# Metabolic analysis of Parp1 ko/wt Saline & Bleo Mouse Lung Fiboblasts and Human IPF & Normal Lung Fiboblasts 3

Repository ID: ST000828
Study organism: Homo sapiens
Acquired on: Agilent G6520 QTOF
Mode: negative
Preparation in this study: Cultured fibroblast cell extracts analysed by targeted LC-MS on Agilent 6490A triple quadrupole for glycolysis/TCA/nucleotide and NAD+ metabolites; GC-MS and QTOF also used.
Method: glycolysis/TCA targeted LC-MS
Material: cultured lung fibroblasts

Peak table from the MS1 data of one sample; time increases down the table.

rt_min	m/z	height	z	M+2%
32.72	151.052	7.9e2	-	-
32.74	177.038	9.1e2	-	-
32.74	724.481	7.2e2	-	-
32.74	388.816	5.4e2	-	-
32.77	593.976	6.1e2	-	-
32.79	293.177	7.7e2	-	-
32.79	271.159	7.2e2	-	-
32.81	173.956	5.8e2	-	-
32.81	709.937	5.3e2	-	-
32.82	417.073	8.7e2	-	-
32.82	271.088	6.1e2	-	-
32.82	723.483	5.9e2	-	-
32.82	469.942	5.6e2	-	-
32.82	116.072	5.0e2	-	-
32.82	142.021	4.9e2	-	-
32.82	138.018	4.9e2	-	-
32.84	347.006	7.3e2	-	-
32.84	262.061	6.0e2	-	-
32.84	303.231	5.5e2	-	-
32.84	1010.022	5.5e2	-	-
32.85	1008.002	1.1e3	-	-
32.85	176.988	1.1e3	-	-
32.85	828.987	7.3e2	-	-
32.85	984.998	5.8e2	-	-
32.85	1005.007	5.6e2	-	-
32.87	121.032	1.2e3	-	-
32.87	199.169	7.0e2	-	-
32.87	1080.010	5.8e2	-	-
32.87	960.991	5.7e2	-	-
32.87	736.483	5.4e2	-	-
32.89	332.917	5.4e2	-	-
32.92	171.101	9.5e2	-	-
32.92	130.087	8.3e2	-	-
32.92	211.064	7.9e2	-	-
32.92	209.069	6.8e2	-	-
32.92	711.476	5.6e2	-	-
32.94	121.036	1.0e3	-	-
32.94	257.237	6.3e2	-	-
32.95	271.083	7.0e2	-	-
32.95	449.096	5.2e2	-	-
